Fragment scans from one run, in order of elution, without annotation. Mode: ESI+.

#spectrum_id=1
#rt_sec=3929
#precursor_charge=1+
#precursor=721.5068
│ peak_mz │ rel. int. │
│ 397.2743 │ 100 │
│ 347.2916 │ 6 │
│ 185.0767 │ 4 │
│ 184.0730 │ 32 │

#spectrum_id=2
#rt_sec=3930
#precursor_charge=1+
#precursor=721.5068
│ peak_mz │ rel. int. │
│ 704.7629 │ 5 │
│ 703.7758 │ 8 │
│ 702.8176 │ 6 │
│ 686.7627 │ 2 │
│ 663.7467 │ 3 │
│ 398.2359 │ 2 │
│ 397.3075 │ 100 │
│ 347.3069 │ 2 │
│ 184.0518 │ 6 │

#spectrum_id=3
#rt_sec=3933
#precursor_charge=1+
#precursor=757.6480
│ peak_mz │ rel. int. │
│ 740.8478 │ 9 │
│ 739.8284 │ 100 │
│ 738.8534 │ 15 │
│ 725.9935 │ 5 │
│ 721.8818 │ 10 │
│ 711.9185 │ 6 │
│ 701.7095 │ 5 │
│ 699.6957 │ 85 │
│ 698.6753 │ 10 │
│ 697.7893 │ 14 │
│ 683.5162 │ 7 │
│ 672.7661 │ 14 │
│ 644.9404 │ 7 │
│ 640.8647 │ 18 │
│ 626.7953 │ 7 │
│ 616.7849 │ 9 │
│ 503.2648 │ 6 │
│ 184.1208 │ 10 │

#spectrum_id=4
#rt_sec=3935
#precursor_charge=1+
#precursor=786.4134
│ peak_mz │ rel. int. │
│ 769.7419 │ 7 │
│ 768.8160 │ 47 │
│ 767.9004 │ 32 │
│ 754.8455 │ 5 │
│ 750.8650 │ 3 │
│ 728.8580 │ 5 │
│ 727.7983 │ 8 │
│ 726.7717 │ 8 │
│ 725.8555 │ 4 │
│ 699.7601 │ 16 │
│ 601.6873 │ 7 │
│ 448.4615 │ 64 │
│ 395.4833 │ 4 │
│ 392.4247 │ 14 │
│ 364.3701 │ 4 │
│ 339.3527 │ 10 │
│ 184.8548 │ 8 │
│ 184.0524 │ 100 │

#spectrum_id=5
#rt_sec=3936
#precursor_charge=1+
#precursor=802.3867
│ peak_mz │ rel. int. │
│ 785.8280 │ 4 │
│ 784.8257 │ 35 │
│ 783.8298 │ 41 │
│ 770.0604 │ 5 │
│ 759.6896 │ 6 │
│ 756.0802 │ 3 │
│ 745.9415 │ 4 │
│ 744.9342 │ 4 │
│ 743.8317 │ 6 │
│ 742.8273 │ 7 │
│ 741.7649 │ 6 │
│ 740.0205 │ 3 │
│ 669.8591 │ 3 │
│ 661.7205 │ 73 │
│ 660.7983 │ 3 │
│ 548.3968 │ 3 │
│ 184.9274 │ 9 │
│ 184.0293 │ 100 │

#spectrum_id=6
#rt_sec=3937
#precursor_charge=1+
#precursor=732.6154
│ peak_mz │ rel. int. │
│ 193.0163 │ 4 │
│ 184.0732 │ 100 │
│ 124.9998 │ 4 │
│ 120.9954 │ 42 │
│ 102.9849 │ 14 │

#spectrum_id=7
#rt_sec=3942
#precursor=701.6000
│ peak_mz │ rel. int. │
│ 684.7452 │ 5 │
│ 683.7133 │ 100 │
│ 682.7614 │ 74 │
│ 681.7196 │ 6 │
│ 669.8403 │ 4 │
│ 643.7427 │ 5 │
│ 641.7102 │ 4 │
│ 431.3495 │ 91 │
│ 430.3514 │ 100 │
│ 429.3670 │ 53 │
│ 377.3165 │ 13 │
│ 376.3349 │ 16 │
│ 375.2953 │ 10 │
│ 359.2922 │ 39 │
│ 358.3191 │ 49 │
│ 357.3046 │ 39 │
│ 270.2897 │ 5 │
│ 269.2816 │ 8 │

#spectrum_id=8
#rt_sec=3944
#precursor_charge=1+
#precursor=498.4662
│ peak_mz │ rel. int. │
│ 498.4656 │ 100 │
│ 479.5378 │ 1 │
│ 269.3028 │ 1 │

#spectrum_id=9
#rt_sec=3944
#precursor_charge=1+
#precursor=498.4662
│ peak_mz │ rel. int. │
│ 480.5885 │ 100 │
│ 479.6613 │ 85 │

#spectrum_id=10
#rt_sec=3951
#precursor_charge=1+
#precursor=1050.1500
│ peak_mz │ rel. int. │
│ 527.5867 │ 3 │
│ 526.5829 │ 55 │
│ 525.5793 │ 100 │
│ 524.5760 │ 48 │
│ 296.3310 │ 3 │
│ 268.2998 │ 3 │

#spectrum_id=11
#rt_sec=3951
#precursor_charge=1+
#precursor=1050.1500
│ peak_mz │ rel. int. │
│ 526.6115 │ 46 │
│ 525.6985 │ 100 │
│ 524.8113 │ 57 │

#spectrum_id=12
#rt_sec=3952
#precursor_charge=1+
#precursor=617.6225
│ peak_mz │ rel. int. │
│ 599.7003 │ 100 │
│ 571.7159 │ 10 │
│ 561.6286 │ 10 │
│ 533.5670 │ 9 │
│ 477.5464 │ 10 │
│ 463.4782 │ 11 │
│ 449.5192 │ 11 │
│ 435.4923 │ 11 │
│ 421.4451 │ 10 │
│ 407.4712 │ 15 │
│ 393.4622 │ 12 │
│ 379.3936 │ 11 │
│ 365.3961 │ 14 │
│ 351.3607 │ 14 │
│ 337.3170 │ 10 │
│ 323.3107 │ 11 │
│ 309.2877 │ 14 │
│ 281.2439 │ 11 │

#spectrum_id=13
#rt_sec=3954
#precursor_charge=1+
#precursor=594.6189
│ peak_mz │ rel. int. │
│ 577.6545 │ 16 │
│ 576.7200 │ 88 │
│ 575.8557 │ 11 │
│ 566.7667 │ 7 │
│ 565.7543 │ 9 │
│ 559.7451 │ 7 │
│ 356.4410 │ 16 │
│ 328.3645 │ 24 │
│ 327.3701 │ 6 │
│ 323.3688 │ 63 │
│ 310.3610 │ 17 │
│ 309.3573 │ 15 │
│ 300.3487 │ 15 │
│ 296.0745 │ 7 │
│ 295.3034 │ 98 │
│ 272.2959 │ 6 │
│ 267.2972 │ 100 │
│ 239.2399 │ 41 │

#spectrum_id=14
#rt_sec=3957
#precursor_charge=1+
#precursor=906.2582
│ peak_mz │ rel. int. │
│ 430.0883 │ 28 │
│ 429.0883 │ 28 │
│ 360.0283 │ 57 │
│ 359.0279 │ 91 │
│ 356.0699 │ 63 │
│ 355.0692 │ 100 │
│ 342.0176 │ 27 │
│ 341.0172 │ 45 │
│ 300.0617 │ 28 │
│ 299.0612 │ 62 │
│ 285.0092 │ 39 │
│ 281.0507 │ 33 │
│ 239.0942 │ 47 │
│ 225.0423 │ 53 │
│ 221.0837 │ 72 │
│ 184.0729 │ 34 │
│ 167.0553 │ 19 │
│ 149.0446 │ 74 │

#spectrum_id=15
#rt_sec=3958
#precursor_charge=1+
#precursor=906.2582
│ peak_mz │ rel. int. │
│ 418.9949 │ 15 │
│ 415.0365 │ 10 │
│ 400.9843 │ 19 │
│ 359.0283 │ 100 │
│ 355.0695 │ 58 │
│ 344.9759 │ 19 │
│ 341.0175 │ 51 │
│ 324.9863 │ 7 │
│ 299.0615 │ 72 │
│ 285.0094 │ 67 │
│ 281.0509 │ 40 │
│ 266.9986 │ 9 │
│ 239.0946 │ 45 │
│ 225.0426 │ 65 │
│ 221.0840 │ 69 │
│ 184.0732 │ 26 │
│ 167.0553 │ 26 │
│ 149.0447 │ 78 │

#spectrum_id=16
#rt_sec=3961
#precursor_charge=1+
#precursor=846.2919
│ peak_mz │ rel. int. │
│ 369.1219 │ 5 │
│ 355.0696 │ 6 │
│ 313.1130 │ 3 │
│ 299.0615 │ 20 │
│ 295.1027 │ 15 │
│ 281.0509 │ 11 │
│ 239.0945 │ 26 │
│ 225.0426 │ 37 │
│ 221.0840 │ 41 │
│ 207.0323 │ 2 │
│ 185.0767 │ 9 │
│ 184.0731 │ 100 │
│ 167.0553 │ 7 │
│ 149.0447 │ 24 │
│ 124.9997 │ 3 │

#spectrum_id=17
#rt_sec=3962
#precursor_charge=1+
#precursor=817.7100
│ peak_mz │ rel. int. │
│ 799.8556 │ 38 │
│ 798.8842 │ 2 │
│ 757.8190 │ 4 │
│ 676.7920 │ 7 │
│ 186.0555 │ 5 │
│ 185.0204 │ 16 │
│ 184.0225 │ 100 │

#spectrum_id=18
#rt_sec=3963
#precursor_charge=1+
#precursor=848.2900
│ peak_mz │ rel. int. │
│ 301.0578 │ 11 │
│ 300.0611 │ 10 │
│ 299.0614 │ 28 │
│ 295.1026 │ 19 │
│ 281.0506 │ 18 │
│ 241.0917 │ 12 │
│ 240.0955 │ 11 │
│ 239.0944 │ 48 │
│ 227.0385 │ 15 │
│ 226.0429 │ 13 │
│ 225.0425 │ 66 │
│ 223.0805 │ 13 │
│ 222.0840 │ 15 │
│ 221.0838 │ 68 │
│ 185.0764 │ 11 │
│ 184.0730 │ 100 │
│ 167.0551 │ 14 │
│ 149.0446 │ 48 │

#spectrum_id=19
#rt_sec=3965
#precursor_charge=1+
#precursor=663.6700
│ peak_mz │ rel. int. │
│ 607.3906 │ 26 │
│ 551.3278 │ 81 │
│ 495.2649 │ 100 │
│ 439.2024 │ 12 │

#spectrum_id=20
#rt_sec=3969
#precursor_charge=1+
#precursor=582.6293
│ peak_mz │ rel. int. │
│ 566.5236 │ 8 │
│ 565.5074 │ 70 │
│ 564.6652 │ 100 │
│ 563.7726 │ 32 │
│ 550.6570 │ 8 │
│ 547.6224 │ 13 │
│ 536.7684 │ 8 │
│ 527.4404 │ 14 │
│ 526.5592 │ 9 │
│ 524.6111 │ 11 │
│ 523.6665 │ 11 │
│ 522.5984 │ 11 │
│ 506.3922 │ 8 │
│ 495.0361 │ 8 │
│ 300.3191 │ 20 │
│ 298.3091 │ 22 │
│ 272.2810 │ 8 │

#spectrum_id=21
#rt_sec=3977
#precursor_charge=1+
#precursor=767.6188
│ peak_mz │ rel. int. │
│ 750.6980 │ 22 │
│ 749.8273 │ 100 │
│ 748.9875 │ 16 │
│ 732.0010 │ 4 │
│ 721.7389 │ 4 │
│ 711.6865 │ 28 │
│ 711.0056 │ 4 │
│ 709.7672 │ 7 │
│ 708.8790 │ 8 │
│ 707.2213 │ 6 │
│ 693.6981 │ 14 │
│ 669.6384 │ 5 │
│ 636.8354 │ 14 │
│ 626.6523 │ 43 │
│ 539.4305 │ 20 │
│ 513.4628 │ 17 │
│ 483.3951 │ 5 │
│ 457.3637 │ 7 │

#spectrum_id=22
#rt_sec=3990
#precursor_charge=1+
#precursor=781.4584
│ peak_mz │ rel. int. │
│ 764.5549 │ 26 │
│ 763.8877 │ 23 │
│ 762.8839 │ 9 │
│ 746.8368 │ 6 │
│ 725.7689 │ 12 │
│ 723.8009 │ 2 │
│ 722.6421 │ 5 │
│ 721.6068 │ 8 │
│ 664.9449 │ 2 │
│ 657.7825 │ 2 │
│ 656.8088 │ 6 │
│ 640.7606 │ 4 │
│ 421.3759 │ 2 │
│ 407.4431 │ 100 │
│ 393.4351 │ 3 │
│ 392.3604 │ 5 │
│ 390.3690 │ 3 │
│ 340.0810 │ 14 │

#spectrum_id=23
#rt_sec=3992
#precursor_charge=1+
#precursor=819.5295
│ peak_mz │ rel. int. │
│ 802.6085 │ 17 │
│ 801.8668 │ 23 │
│ 800.8956 │ 8 │
│ 761.8077 │ 3 │
│ 760.7516 │ 3 │
│ 759.9011 │ 3 │
│ 678.7411 │ 3 │
│ 634.8199 │ 5 │
│ 633.8300 │ 2 │
│ 463.5414 │ 100 │
│ 445.5339 │ 58 │
│ 347.4022 │ 2 │
│ 322.0276 │ 16 │
│ 184.9993 │ 3 │
│ 184.0506 │ 16 │

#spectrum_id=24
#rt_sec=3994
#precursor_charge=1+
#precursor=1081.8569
│ peak_mz │ rel. int. │
│ 1065.0703 │ 15 │
│ 1064.1771 │ 100 │
│ 1063.1835 │ 52 │
│ 1053.0073 │ 14 │
│ 1050.0457 │ 25 │
│ 1024.2126 │ 13 │
│ 1022.0677 │ 28 │
│ 1020.0728 │ 9 │
│ 994.1089 │ 10 │
│ 781.5878 │ 15 │
│ 668.7747 │ 9 │
│ 629.7515 │ 13 │
│ 606.7173 │ 11 │
│ 605.7180 │ 16 │
│ 557.6149 │ 9 │
│ 477.2828 │ 9 │
│ 473.4384 │ 59 │
│ 445.4075 │ 18 │

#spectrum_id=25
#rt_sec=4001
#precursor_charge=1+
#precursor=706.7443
│ peak_mz │ rel. int. │
│ 689.7920 │ 45 │
│ 688.8430 │ 100 │
│ 688.0083 │ 12 │
│ 676.9335 │ 3 │
│ 674.7666 │ 5 │
│ 672.7782 │ 4 │
│ 671.7085 │ 6 │
│ 670.8660 │ 6 │
│ 648.7391 │ 18 │
│ 647.6876 │ 6 │
│ 646.7549 │ 10 │
│ 580.4910 │ 20 │
│ 566.6896 │ 4 │
│ 565.7017 │ 7 │
│ 422.5065 │ 3 │
│ 369.3922 │ 12 │
│ 338.3142 │ 4 │
│ 184.0442 │ 37 │

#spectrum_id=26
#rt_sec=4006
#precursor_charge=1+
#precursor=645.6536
│ peak_mz │ rel. int. │
│ 627.7093 │ 100 │
│ 609.6830 │ 9 │
│ 589.6950 │ 6 │
│ 587.6689 │ 9 │
│ 561.6940 │ 9 │
│ 547.6407 │ 8 │
│ 543.6264 │ 6 │
│ 533.6438 │ 6 │
│ 519.5922 │ 8 │
│ 505.6008 │ 9 │
│ 491.5949 │ 8 │
│ 477.5450 │ 10 │
│ 463.4480 │ 10 │
│ 449.5058 │ 8 │
│ 435.5163 │ 6 │
│ 421.4398 │ 7 │
│ 407.4436 │ 6 │
│ 393.4069 │ 7 │

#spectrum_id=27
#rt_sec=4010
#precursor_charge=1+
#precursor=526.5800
│ peak_mz │ rel. int. │
│ 526.5822 │ 100 │
│ 508.8009 │ 2 │
│ 507.8390 │ 26 │

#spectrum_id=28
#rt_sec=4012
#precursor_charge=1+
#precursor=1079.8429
│ peak_mz │ rel. int. │
│ 1062.2365 │ 100 │
│ 1061.1261 │ 21 │
│ 1048.0696 │ 98 │
│ 1022.0525 │ 21 │
│ 1021.1801 │ 17 │
│ 779.5631 │ 58 │
│ 667.4792 │ 28 │
│ 575.7462 │ 16 │
│ 555.7081 │ 32 │
│ 554.7089 │ 73 │
│ 553.6912 │ 44 │
│ 552.7373 │ 21 │
│ 527.8097 │ 16 │
│ 526.8002 │ 47 │
│ 525.7202 │ 51 │
│ 487.5579 │ 16 │
│ 474.5000 │ 25 │
│ 473.5526 │ 36 │

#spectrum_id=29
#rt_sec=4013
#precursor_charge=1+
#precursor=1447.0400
│ peak_mz │ rel. int. │
│ 1429.7015 │ 85 │
│ 1428.8013 │ 100 │
│ 1387.5063 │ 85 │
│ 1198.1481 │ 33 │
│ 1191.5360 │ 44 │
│ 899.7069 │ 35 │
│ 897.7830 │ 39 │
│ 874.4659 │ 79 │
│ 873.4907 │ 50 │
│ 871.6962 │ 66 │
│ 870.8022 │ 44 │
│ 868.8988 │ 33 │
│ 853.7034 │ 61 │
│ 849.6870 │ 42 │
│ 848.7549 │ 33 │
│ 842.4727 │ 40 │
│ 836.9182 │ 43 │
│ 820.8928 │ 39 │

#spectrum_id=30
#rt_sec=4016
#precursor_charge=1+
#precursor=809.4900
│ peak_mz │ rel. int. │
│ 792.6115 │ 18 │
│ 791.9672 │ 7 │
│ 791.1226 │ 3 │
│ 750.7843 │ 4 │
│ 436.2597 │ 4 │
│ 435.4882 │ 100 │
│ 417.5093 │ 46 │
│ 416.8595 │ 2 │
│ 340.0491 │ 14 │

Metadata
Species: Homo sapiens
Acquired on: LTQ Orbitrap Velos
Preparation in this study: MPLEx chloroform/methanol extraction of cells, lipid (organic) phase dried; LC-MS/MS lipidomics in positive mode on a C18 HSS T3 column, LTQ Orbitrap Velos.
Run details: treatment: icMERS-CoV infection; material: primary lung fibroblasts; time: 12 h; method: lipidomics LC-MS/MS, HSST3 column, positive mode
Data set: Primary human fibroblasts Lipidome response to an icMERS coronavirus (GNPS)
